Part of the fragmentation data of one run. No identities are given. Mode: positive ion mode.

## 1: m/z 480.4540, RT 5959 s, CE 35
197.1011 348, 277.3415 281, 294.0093 224, 298.3640 171, 325.2478 223, 351.3395 200
379.4302 470, 392.7026 733, 393.3063 474, 405.3163 360, 418.1159 158, 419.1989 374
421.2823 456, 422.3453 866, 423.3731 659, 434.3846 684, 435.9587 264, 439.3164 369
444.4879 505, 456.9290 169, 462.3450 999, 463.3568 849

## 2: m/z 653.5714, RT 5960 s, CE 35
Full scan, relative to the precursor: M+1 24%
200.9097 105, 204.9193 130, 215.1898 120, 291.1465 134, 323.2694 138, 325.1804 107
333.3235 143, 379.1759 100, 383.3978 812, 389.4047 143, 391.4015 102, 401.2350 296
405.2672 107, 439.2867 101, 465.3282 107, 509.2761 99, 593.4153 279, 595.2081 181
607.1844 180, 617.3880 115, 634.5019 160, 635.4676 999

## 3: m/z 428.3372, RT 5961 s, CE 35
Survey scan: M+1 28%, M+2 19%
122.9990 150, 169.1830 87, 191.2087 94, 198.0759 112, 198.9673 148, 251.1707 95
267.1486 95, 295.2131 86, 301.0888 86, 304.9794 140, 335.2505 111, 339.1866 87
340.2451 274, 344.8046 246, 349.2307 125, 366.3789 127, 370.2426 167, 381.1074 207
397.0315 193, 402.6909 83, 410.3795 999, 411.2706 391

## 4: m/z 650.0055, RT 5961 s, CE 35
313.2189 70, 419.3678 81, 491.1684 77, 503.9982 80, 507.3437 89, 517.5768 77
519.3930 111, 538.2615 67, 547.2649 73, 561.2170 103, 571.5283 79, 575.3287 111
576.1485 80, 587.4896 72, 589.4094 294, 590.9028 152, 592.6424 111, 593.4439 520
594.4887 193, 603.4037 144, 631.4474 999, 632.6181 491

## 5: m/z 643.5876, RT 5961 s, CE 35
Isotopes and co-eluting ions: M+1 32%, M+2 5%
225.1390 138, 339.1582 99, 375.2541 106, 383.4575 102, 413.1867 95, 441.3741 121
450.4188 97, 473.7521 115, 477.3380 102, 529.6475 114, 555.5545 97, 557.5544 109
571.1761 91, 583.5717 101, 585.3456 342, 587.3689 218, 599.3670 157, 601.5596 150
609.4476 244, 610.2647 86, 627.4709 999, 628.2245 194

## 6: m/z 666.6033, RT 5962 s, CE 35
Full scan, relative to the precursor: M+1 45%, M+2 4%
309.3298 133, 311.3346 915, 379.1141 124, 465.1475 241, 480.5145 194, 481.5069 145
535.3432 95, 547.7421 155, 554.2278 132, 566.6402 108, 578.3333 106, 592.2896 224
606.5527 489, 607.4653 140, 608.3549 132, 609.5441 178, 610.4399 140, 631.0532 186
632.2297 188, 635.3033 112, 648.4663 999, 649.3079 563

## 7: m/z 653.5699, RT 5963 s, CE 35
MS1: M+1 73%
186.9520 94, 201.0099 161, 214.8957 140, 271.0560 122, 333.1154 145, 337.0811 110
341.1221 121, 355.1678 121, 369.1952 162, 383.2881 999, 401.3049 237, 407.2628 93
447.2717 109, 465.3412 119, 523.4882 152, 549.4434 185, 567.1154 131, 579.2792 179
593.4312 253, 635.0630 554, 635.7397 293, 636.8574 94

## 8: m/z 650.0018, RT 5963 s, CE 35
255.2635 70, 387.3715 68, 407.1662 66, 419.4496 92, 431.3956 71, 459.2993 66
475.2839 86, 491.2923 68, 519.2858 112, 533.4526 132, 561.3334 86, 575.3893 121
587.6090 69, 589.4738 279, 590.5331 65, 591.4305 130, 592.2383 88, 593.4632 420
603.4182 96, 614.0759 111, 631.4194 999, 632.5629 633

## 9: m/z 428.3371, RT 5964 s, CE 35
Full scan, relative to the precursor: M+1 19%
186.2396 86, 236.2087 69, 266.1856 171, 268.3280 86, 288.2673 131, 315.0085 115
333.2471 99, 339.9395 142, 352.2122 108, 354.7746 71, 368.3005 209, 370.4443 102
379.2466 96, 382.1026 180, 383.2296 95, 384.4075 73, 392.9579 189, 397.0235 270
399.7241 70, 400.4926 77, 410.2317 999, 411.3475 341

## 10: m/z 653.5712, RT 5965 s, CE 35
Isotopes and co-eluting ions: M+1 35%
201.0297 265, 215.1517 106, 229.1838 122, 265.3107 103, 323.2214 138, 333.1409 144
369.1533 169, 371.2023 222, 372.9514 138, 383.2817 700, 389.2961 280, 401.2141 404
403.3319 139, 406.9592 116, 443.3195 127, 481.3365 108, 565.1485 180, 593.3654 186
599.2075 186, 617.2525 101, 634.8479 218, 635.5161 999

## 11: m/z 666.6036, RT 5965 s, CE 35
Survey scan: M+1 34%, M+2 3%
311.3378 200, 349.0999 107, 370.1982 106, 418.3583 97, 434.5195 79, 450.3662 71
507.1174 160, 512.2835 98, 529.5180 89, 549.6902 89, 573.3741 105, 585.2025 77
588.5693 71, 608.2978 172, 611.3995 88, 615.2933 156, 620.4730 91, 626.4348 72
632.7762 181, 633.5197 127, 650.4561 999, 651.5088 281

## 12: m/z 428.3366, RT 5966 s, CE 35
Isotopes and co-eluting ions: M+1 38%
123.0187 357, 164.9851 342, 175.1110 552, 175.9652 394, 185.0884 557, 239.1815 386
249.1450 457, 311.3415 552, 324.1993 594, 354.2480 519, 365.0271 343, 366.3515 876
367.7195 988, 368.4170 691, 369.8995 844, 370.8653 372, 381.3126 728, 382.4557 384
393.0868 342, 397.1950 999, 399.0563 612, 411.2739 519

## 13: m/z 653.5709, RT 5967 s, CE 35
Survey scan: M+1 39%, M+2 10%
196.9173 175, 201.0663 183, 203.0681 147, 227.2831 186, 233.1496 179, 237.2394 122
305.1547 131, 319.2015 121, 341.3788 118, 349.0901 120, 355.3136 186, 383.2886 999
384.3551 829, 401.3231 304, 402.3035 134, 446.4553 173, 450.0891 166, 485.5882 146
594.4748 213, 619.0907 400, 636.5919 785, 637.2597 369

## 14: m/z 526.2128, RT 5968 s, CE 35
277.1321 75, 281.2440 78, 296.2214 77, 307.1245 76, 353.2422 95, 354.1802 109
368.1551 94, 408.3428 96, 437.4304 127, 438.4963 78, 466.4036 113, 467.3406 117
468.3914 153, 476.3603 86, 481.3677 81, 490.2812 115, 495.2377 195, 497.2919 89
507.3956 601, 508.3613 999, 509.2614 464, 518.4832 80

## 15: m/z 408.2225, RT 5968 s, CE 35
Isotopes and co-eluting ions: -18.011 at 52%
203.1711 55, 207.1233 51, 227.2396 36, 237.2302 56, 248.2764 94, 278.2061 34
287.1034 50, 298.3077 54, 310.2006 45, 320.1141 276, 321.2935 47, 346.3289 63
348.3528 39, 350.2245 168, 361.2642 57, 363.4398 126, 367.1590 47, 371.3874 87
389.0942 148, 390.3287 999, 391.3080 105, 400.3250 106

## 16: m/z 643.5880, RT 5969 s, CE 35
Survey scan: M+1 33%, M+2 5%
191.1233 97, 283.1560 90, 319.1231 92, 347.3343 108, 377.2187 103, 471.1945 96
472.5361 103, 476.4406 112, 523.2492 103, 531.0938 97, 540.6761 113, 557.7017 118
566.0993 145, 575.4473 93, 582.5326 101, 584.3166 175, 587.6387 89, 591.4000 160
608.7206 455, 609.4596 226, 626.5042 999, 627.2823 612

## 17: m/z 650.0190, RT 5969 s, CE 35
391.2846 120, 403.1437 95, 459.1348 144, 463.2570 114, 477.3875 102, 517.3125 122
519.3945 183, 535.3535 107, 537.4144 103, 549.5578 123, 561.4035 191, 575.4282 267
589.5752 323, 591.4907 102, 592.8101 245, 593.4985 369, 594.4739 182, 603.5627 177
613.4962 111, 631.2860 999, 632.3222 570, 632.9424 180

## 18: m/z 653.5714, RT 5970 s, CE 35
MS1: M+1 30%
187.0625 138, 201.0264 143, 204.9665 164, 215.0656 451, 312.9938 147, 319.2661 158
320.2747 159, 324.3436 203, 356.3018 220, 369.1813 269, 383.3993 901, 384.3192 664
389.9991 164, 401.3826 266, 402.2505 276, 580.4781 175, 587.2950 158, 608.4329 134
619.3436 202, 636.6377 999, 637.4778 433, 646.3604 164

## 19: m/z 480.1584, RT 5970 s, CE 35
181.1070 96, 199.2448 85, 237.1906 106, 242.9580 108, 295.0867 115, 324.2640 128
326.3196 93, 349.6852 207, 361.3065 85, 371.1231 126, 390.1997 98, 406.3698 246
419.2249 258, 420.3329 207, 421.3503 482, 422.1465 172, 433.0249 166, 436.0848 253
444.2245 161, 461.4066 999, 462.4391 647, 463.2807 173

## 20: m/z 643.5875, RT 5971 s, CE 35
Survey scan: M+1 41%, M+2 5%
310.9058 70, 318.9462 79, 355.1655 109, 371.3621 83, 379.2133 72, 453.0748 61
480.9661 58, 523.4438 102, 535.2379 98, 557.8190 58, 580.5364 203, 585.4833 69
586.3257 130, 591.0676 163, 600.4873 158, 601.3267 61, 606.3794 59, 608.0139 124
609.1541 273, 613.1260 115, 626.3664 346, 627.1762 999

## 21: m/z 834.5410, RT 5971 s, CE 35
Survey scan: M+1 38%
261.1807 37, 313.3488 405, 335.2742 199, 433.1895 47, 462.3884 39, 463.2424 35
539.3257 200, 561.2125 280, 573.5028 833, 574.1824 33, 590.8154 60, 591.4606 569
642.6700 32, 657.5969 35, 745.3776 79, 763.5158 59, 772.6227 39, 781.6788 74
790.6088 67, 799.4041 273, 815.7790 91, 817.0697 999

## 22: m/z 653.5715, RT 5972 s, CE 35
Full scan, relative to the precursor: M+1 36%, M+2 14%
201.1096 186, 214.9934 183, 319.2156 101, 333.3627 115, 341.3532 103, 355.2962 327
369.3634 215, 372.3283 133, 383.4335 999, 384.3988 187, 389.3381 227, 390.2109 167
400.9444 404, 402.1594 289, 523.4023 138, 577.4172 178, 605.2434 274, 618.8049 111
619.4327 269, 634.3572 116, 636.4505 910, 637.3929 550

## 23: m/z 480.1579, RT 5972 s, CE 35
154.8511 92, 249.2039 128, 250.2005 86, 281.8257 174, 307.0011 87, 319.1848 117
373.1581 82, 377.4467 105, 380.3778 81, 401.7296 155, 403.3444 142, 409.9637 160
415.3818 168, 417.4286 147, 420.1783 465, 421.3635 216, 422.3768 177, 435.5185 130
443.5434 273, 449.1856 118, 461.1534 999, 462.4830 661

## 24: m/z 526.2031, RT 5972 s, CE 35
184.1821 191, 235.0750 233, 251.8944 286, 265.2338 384, 275.2294 565, 296.2060 292
304.3123 292, 325.1610 242, 327.2571 296, 366.3506 198, 393.9708 266, 395.2507 197
399.7526 258, 405.2375 240, 433.2939 248, 450.9626 191, 478.4786 165, 489.5434 182
490.7111 518, 493.8941 172, 508.3738 989, 509.2685 999

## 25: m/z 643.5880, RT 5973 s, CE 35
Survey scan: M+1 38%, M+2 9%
293.1371 178, 303.3292 121, 419.2004 160, 495.1555 140, 499.2372 154, 514.2884 153
549.6681 122, 551.9615 123, 567.2098 151, 569.0466 214, 573.3619 134, 583.7139 137
587.2969 239, 591.0971 133, 598.6058 203, 599.5362 181, 608.7889 226, 609.5983 167
613.0723 133, 623.0164 141, 626.3974 952, 627.4398 999

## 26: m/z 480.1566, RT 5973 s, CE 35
225.2361 106, 319.2955 97, 350.3904 112, 363.2956 172, 377.3210 206, 378.3108 124
379.3319 133, 391.4016 82, 393.2411 136, 405.4707 248, 417.3235 85, 418.0218 92
420.2784 323, 421.3255 539, 422.3522 212, 433.4956 185, 436.5218 169, 438.7150 87
444.6812 200, 461.3440 848, 462.4366 999, 463.2824 341

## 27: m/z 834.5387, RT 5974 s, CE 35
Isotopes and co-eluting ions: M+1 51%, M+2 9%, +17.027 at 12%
243.1841 78, 261.2744 56, 313.3227 402, 331.2514 55, 335.3345 250, 357.1124 68
439.7292 107, 469.1966 69, 539.3824 220, 561.2767 355, 573.3594 754, 591.3505 893
662.9777 54, 744.9123 141, 761.6284 64, 763.1846 56, 774.3223 104, 781.4042 139
799.3558 543, 815.3902 93, 816.7004 290, 817.3328 999

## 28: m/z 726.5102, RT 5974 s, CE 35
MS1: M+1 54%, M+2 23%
430.1443 78, 459.5469 72, 468.5118 154, 474.0262 72, 507.0339 94, 543.3022 78
547.3610 85, 592.3621 130, 596.4716 69, 597.4350 999, 598.4101 85, 659.2379 77
668.6705 95, 671.2589 99, 682.5283 112, 691.1214 139, 692.3931 83, 694.7277 99
695.3940 158, 708.3536 415, 709.1425 555, 709.7933 71

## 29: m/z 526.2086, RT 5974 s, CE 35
212.9549 305, 251.2680 169, 305.3445 491, 331.3322 154, 365.0089 155, 374.3164 219
381.1860 334, 395.2838 155, 413.3719 196, 434.9364 174, 449.9993 285, 466.4295 216
467.5210 311, 477.3292 406, 481.4788 317, 484.6884 149, 489.5917 185, 494.2925 251
499.0187 162, 507.4978 733, 508.2922 595, 509.3871 999

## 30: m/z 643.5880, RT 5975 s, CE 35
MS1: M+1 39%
209.0253 122, 309.2839 250, 323.3187 133, 371.2603 148, 385.3229 258, 392.6506 136
425.2825 235, 439.5134 132, 453.2517 151, 511.1836 146, 513.1304 358, 523.0355 159
537.7486 148, 541.5358 173, 555.2053 192, 576.2543 172, 579.7619 136, 583.4054 176
585.6545 180, 599.6673 314, 625.4124 999, 626.5537 129

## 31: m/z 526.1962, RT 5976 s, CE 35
219.0200 271, 295.2124 483, 297.0167 219, 323.2144 197, 362.3879 406, 381.6678 188
424.2953 161, 449.4594 161, 463.4344 529, 466.2816 191, 467.3460 301, 477.8572 374
480.1721 224, 481.3337 170, 484.4338 167, 485.3623 224, 490.7399 208, 491.5786 148
496.1553 148, 507.3326 799, 508.4566 999, 509.2657 735

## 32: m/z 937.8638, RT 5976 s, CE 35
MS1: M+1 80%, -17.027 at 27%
332.9965 59, 417.0714 999, 431.1378 225, 435.1443 67, 501.5017 61, 559.9177 50
603.5861 54, 611.5620 54, 617.1396 54, 632.5595 72, 649.1486 84, 675.2424 58
685.3202 64, 719.3842 67, 793.1749 110, 805.3757 54, 821.6935 109, 850.1144 50
863.2706 56, 869.3235 58, 876.9174 117, 919.2238 117

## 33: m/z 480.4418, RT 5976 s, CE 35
191.0011 156, 249.1138 137, 256.3032 137, 265.0642 139, 272.1977 169, 289.3210 133
338.0918 166, 351.2651 166, 362.6777 215, 367.4050 171, 380.2424 172, 382.2662 220
392.3904 187, 393.3345 160, 422.2802 443, 423.2503 148, 427.4455 217, 435.3163 174
444.2354 221, 445.3528 204, 462.3708 999, 463.2907 667

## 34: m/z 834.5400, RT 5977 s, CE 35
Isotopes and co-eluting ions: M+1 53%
261.2250 167, 313.3181 562, 335.3499 479, 380.3661 74, 451.4258 65, 465.1376 57
539.2679 742, 561.1968 321, 573.5303 786, 589.2847 84, 591.2672 999, 644.4239 53
660.3945 58, 681.4898 122, 702.5196 48, 745.3224 125, 756.4205 57, 776.4930 56
781.3238 131, 799.3507 417, 816.8110 711, 817.4988 551

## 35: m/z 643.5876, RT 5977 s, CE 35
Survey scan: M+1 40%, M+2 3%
264.9305 247, 441.3198 184, 455.2938 261, 473.2831 216, 515.3575 256, 537.3815 231
541.3385 260, 555.4448 638, 566.9824 199, 569.3983 455, 574.4562 191, 578.3282 188
583.6567 548, 585.6385 266, 586.8813 185, 599.4818 630, 607.3176 219, 608.3157 393
611.3998 202, 624.9286 513, 625.6104 999, 626.5599 255

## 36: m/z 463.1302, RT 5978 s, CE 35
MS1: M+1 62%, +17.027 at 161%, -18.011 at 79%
193.0303 334, 193.9922 175, 194.9911 119, 206.9780 66, 208.2356 89, 280.9178 65
305.3014 72, 333.0390 53, 335.3531 77, 347.3226 114, 375.2616 159, 401.3022 205
403.3411 229, 405.2335 485, 417.2735 151, 419.0429 80, 421.5005 70, 426.3368 68
429.2910 64, 434.8088 87, 444.4226 172, 445.3132 999

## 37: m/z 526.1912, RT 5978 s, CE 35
242.0778 182, 287.1348 157, 296.3077 128, 307.2685 131, 313.3535 135, 326.3089 137
338.8104 222, 352.2499 280, 357.7985 136, 363.3131 133, 367.0976 137, 368.2668 275
399.2925 148, 436.6633 183, 465.4593 258, 466.0802 226, 467.3295 446, 470.4006 142
489.9684 217, 507.3819 579, 508.9644 999, 509.7177 354

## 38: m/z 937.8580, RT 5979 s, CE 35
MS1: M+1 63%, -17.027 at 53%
417.2488 999, 430.9877 668, 433.0723 155, 435.1204 319, 451.4212 120, 515.6907 169
620.9227 133, 632.4705 117, 669.2337 219, 685.3566 484, 687.6971 144, 695.5458 125
749.7131 118, 751.8992 167, 793.5166 140, 801.3231 121, 837.4984 290, 841.6714 155
877.3443 190, 893.7386 168, 902.6013 134, 919.7757 353

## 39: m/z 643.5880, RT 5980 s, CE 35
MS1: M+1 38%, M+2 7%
209.1535 223, 252.8073 188, 278.0959 213, 280.2614 175, 295.1575 182, 308.9872 450
325.2260 173, 341.1779 310, 363.2243 202, 421.6809 186, 441.2076 215, 485.5604 187
489.2573 236, 543.3036 211, 555.3128 546, 562.4320 296, 569.0614 383, 585.6761 232
599.7591 562, 601.7242 189, 607.6432 288, 625.3267 999

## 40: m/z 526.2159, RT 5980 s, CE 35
183.1166 138, 279.2439 173, 295.2763 168, 323.0958 151, 337.1675 132, 352.9185 162
366.2410 150, 382.1658 217, 390.8118 155, 409.4578 167, 420.3665 217, 424.2662 167
425.1125 168, 435.3165 132, 437.7498 177, 465.1685 190, 479.5099 314, 489.4206 256
499.7366 127, 507.4236 487, 508.4528 999, 509.3842 888

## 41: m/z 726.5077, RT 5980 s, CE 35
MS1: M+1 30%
339.1685 81, 422.2468 109, 436.2617 91, 441.8588 111, 458.1208 116, 487.2440 169
494.4089 138, 527.3010 86, 597.4963 660, 621.4340 87, 622.2808 136, 649.0856 165
652.4133 131, 667.0695 127, 675.3363 81, 682.0370 81, 691.2794 206, 694.6928 90
695.4019 144, 707.4811 213, 708.8024 999, 709.5101 315

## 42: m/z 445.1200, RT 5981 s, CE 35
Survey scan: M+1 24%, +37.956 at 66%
169.1786 31, 191.0785 37, 192.0520 77, 193.0856 108, 237.2041 53, 255.1989 49
301.2670 28, 312.7698 111, 329.3019 37, 333.3177 47, 341.1249 118, 372.2596 37
373.2671 26, 387.3788 86, 389.2726 65, 399.3765 65, 407.2467 29, 409.2809 28
413.1048 36, 426.3871 55, 427.3124 283, 429.0438 999

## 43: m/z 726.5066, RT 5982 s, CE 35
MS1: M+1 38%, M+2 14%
288.1392 69, 350.2802 124, 393.2917 66, 408.4524 66, 469.3221 80, 484.4318 91
532.0754 63, 545.3707 76, 594.7437 104, 597.6418 751, 644.5250 82, 645.5942 145
659.3624 133, 671.4266 144, 676.8753 117, 680.6139 66, 690.7891 271, 694.3314 128
695.6106 125, 699.3262 117, 708.2372 519, 709.3574 999

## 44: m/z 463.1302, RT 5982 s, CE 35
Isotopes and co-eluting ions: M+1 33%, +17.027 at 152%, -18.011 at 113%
191.1360 130, 193.2195 178, 194.0554 100, 194.9955 322, 207.0753 212, 208.0540 81
209.1680 96, 237.1821 78, 291.3188 103, 331.3669 85, 333.2201 129, 365.0235 66
375.4466 187, 389.3385 317, 401.3336 201, 403.3523 509, 405.2895 646, 419.4478 68
427.4987 88, 444.4110 302, 445.3966 999, 454.1283 81

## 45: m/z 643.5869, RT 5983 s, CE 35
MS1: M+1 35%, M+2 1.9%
235.2903 80, 325.3019 90, 331.3536 71, 365.3123 90, 373.4141 91, 383.2123 126
421.3055 71, 455.2883 235, 499.0803 74, 533.1722 92, 539.4352 110, 545.1327 117
555.4689 92, 557.4670 241, 569.1279 119, 583.7306 121, 585.5792 559, 587.4987 416
601.4601 75, 609.7291 228, 627.5473 999, 628.5391 209

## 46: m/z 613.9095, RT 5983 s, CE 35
239.1401 158, 253.0064 107, 301.3392 122, 307.3107 176, 311.0496 187, 368.3403 101
385.4493 111, 392.2097 98, 405.3995 105, 413.2785 172, 427.3853 127, 467.3925 107
483.3697 130, 525.3772 118, 553.5363 401, 555.4923 216, 559.9883 131, 567.2170 131
577.4460 178, 578.3065 255, 595.6125 999, 596.5546 225

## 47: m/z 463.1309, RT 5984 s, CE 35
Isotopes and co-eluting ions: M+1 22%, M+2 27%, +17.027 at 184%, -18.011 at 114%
193.0162 215, 194.1170 203, 194.9614 86, 207.1451 240, 208.1594 164, 209.0339 170
224.9909 102, 324.8703 80, 337.2692 80, 357.3893 96, 361.2806 72, 363.1682 127
375.2891 241, 389.2771 63, 401.3722 150, 403.2663 548, 405.4406 430, 417.4488 410
419.2573 122, 427.4170 96, 444.1985 273, 445.3816 999

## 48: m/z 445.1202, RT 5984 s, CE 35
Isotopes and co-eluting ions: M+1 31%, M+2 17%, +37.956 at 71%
191.0771 44, 192.9031 45, 205.9567 48, 207.1572 39, 208.9293 35, 223.1969 28
236.9581 39, 239.1221 33, 255.0400 63, 271.2979 37, 297.2832 41, 313.1708 83
327.3152 39, 329.0740 26, 341.0034 151, 357.2297 28, 358.7411 40, 371.0587 83
409.4778 75, 426.7940 110, 427.5072 209, 429.0022 999

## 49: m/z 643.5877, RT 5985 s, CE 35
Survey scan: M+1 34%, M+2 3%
257.9659 81, 355.1459 75, 395.4767 87, 399.3794 114, 453.0228 105, 471.3727 85
473.5515 97, 487.7051 94, 489.5807 95, 494.5208 106, 501.4962 178, 513.3160 72
557.3191 440, 571.3753 126, 583.1774 143, 585.4351 446, 587.4152 419, 601.6320 118
609.1738 121, 610.3252 113, 627.4617 999, 628.4135 114

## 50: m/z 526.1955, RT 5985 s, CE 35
271.0222 131, 337.2710 100, 339.1593 134, 340.2718 146, 352.3571 119, 378.1528 109
406.8574 174, 421.3522 108, 437.3878 220, 444.6998 103, 452.3729 111, 465.0593 357
466.1794 160, 468.2730 338, 476.9440 341, 494.2755 132, 495.3721 292, 499.8029 103
507.3165 713, 508.5618 999, 509.3517 984, 511.3137 147

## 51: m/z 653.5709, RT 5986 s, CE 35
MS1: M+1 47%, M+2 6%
186.9849 137, 200.9826 186, 204.9748 83, 215.0524 139, 327.1872 87, 333.2125 105
341.3542 127, 351.1880 81, 355.1021 134, 369.3132 129, 383.2809 999, 389.1890 151
393.3176 82, 401.2098 196, 579.2932 93, 593.3653 128, 595.3049 90, 599.5864 109
607.4057 99, 617.4974 90, 634.9924 225, 635.6149 598

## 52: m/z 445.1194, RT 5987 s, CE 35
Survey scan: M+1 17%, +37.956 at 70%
181.0613 30, 192.1055 28, 193.1143 81, 196.9406 30, 237.2011 51, 255.1670 66
271.2507 27, 297.0602 57, 313.2678 42, 317.1894 74, 329.1283 72, 333.2554 83
341.1017 109, 357.2115 42, 361.2547 32, 385.4206 36, 387.4438 44, 396.2467 33
396.9053 30, 409.2721 78, 427.4423 206, 429.0945 999

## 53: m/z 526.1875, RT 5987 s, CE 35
268.1626 107, 311.3854 150, 327.2063 126, 353.1631 92, 354.3890 153, 382.1804 126
397.4834 254, 408.4541 145, 427.3851 113, 438.1288 87, 448.2799 110, 451.5255 122
456.2895 106, 464.3852 175, 467.3769 94, 468.0780 171, 477.5230 259, 479.1505 212
480.5062 143, 507.5136 505, 508.3762 639, 509.2947 999

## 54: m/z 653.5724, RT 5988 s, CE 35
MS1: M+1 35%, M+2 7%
201.0523 142, 215.0655 132, 229.0638 86, 232.9866 72, 327.2993 127, 333.3693 107
341.1837 111, 355.2618 169, 369.3638 205, 371.3615 98, 373.1851 105, 383.2201 999
389.3310 123, 399.4479 69, 401.1829 409, 403.3476 71, 523.2794 117, 579.3355 84
593.3157 118, 599.2307 89, 635.2751 320, 635.9359 221

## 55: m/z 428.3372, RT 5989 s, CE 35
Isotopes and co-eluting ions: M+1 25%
177.0832 110, 200.2501 116, 209.1294 153, 224.1009 163, 244.0587 110, 262.0855 106
268.1118 279, 269.2946 108, 281.2653 292, 282.1151 392, 296.1763 681, 301.3525 382
336.1497 117, 340.1467 136, 347.2737 123, 350.9876 195, 368.3392 265, 371.3349 123
387.4682 194, 392.2857 136, 397.3808 121, 410.3292 999

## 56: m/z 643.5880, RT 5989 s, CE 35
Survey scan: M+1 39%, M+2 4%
365.3176 182, 367.3774 184, 433.4665 170, 473.8654 143, 499.3839 208, 515.2457 253
517.4453 156, 543.6636 146, 545.3592 203, 557.6356 356, 567.5681 166, 569.1264 163
571.3306 266, 572.1456 169, 582.8763 182, 585.4493 777, 587.4604 378, 609.3665 348
611.3322 211, 617.6973 167, 627.4461 999, 628.2216 435

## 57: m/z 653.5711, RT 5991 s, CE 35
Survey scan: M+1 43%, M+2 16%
200.8950 174, 215.0878 173, 285.2936 98, 298.9980 67, 323.1788 108, 327.2430 160
331.1536 68, 341.2769 189, 355.2693 163, 369.3143 132, 373.1938 149, 383.2678 999
389.2518 145, 401.2632 284, 406.9966 88, 419.1099 85, 593.4787 183, 595.5143 101
599.5862 83, 617.8463 103, 635.4815 560, 636.3351 66

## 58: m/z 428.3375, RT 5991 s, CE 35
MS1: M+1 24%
147.0499 90, 178.8998 178, 188.8529 106, 195.2043 76, 209.0941 73, 254.2294 104
285.3008 130, 334.2307 113, 340.3326 89, 343.4260 85, 350.3045 75, 352.1071 82
368.3637 107, 370.3277 85, 371.4054 131, 379.2776 187, 380.2336 84, 386.8695 85
397.2565 326, 409.2137 155, 410.3324 999, 411.1536 207

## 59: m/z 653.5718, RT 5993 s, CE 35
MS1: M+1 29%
187.0860 142, 201.0972 275, 201.9942 96, 215.0821 115, 233.0937 237, 261.1012 135
333.3209 160, 341.3141 187, 355.2469 233, 369.3629 198, 379.2883 128, 383.3287 999
384.1788 597, 389.3086 250, 390.4258 109, 400.7101 205, 402.3312 125, 421.3542 115
519.4883 98, 619.2321 103, 636.5576 438, 637.2502 154

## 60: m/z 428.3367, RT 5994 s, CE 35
126.1062 289, 130.9165 289, 185.2158 832, 223.1140 472, 228.2891 323, 236.2193 304
248.2189 304, 251.9102 533, 261.1275 304, 267.1037 266, 302.2082 538, 316.1317 325
325.2873 269, 338.1542 278, 340.1314 323, 354.3096 318, 370.3441 825, 381.9722 905
383.1457 361, 397.0426 280, 410.2711 999, 411.2334 658

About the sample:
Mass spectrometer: LTQ-FT (Thermo Fisher Scientific)
Run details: blank or medium control
Data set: LC-MS analysis of parsley
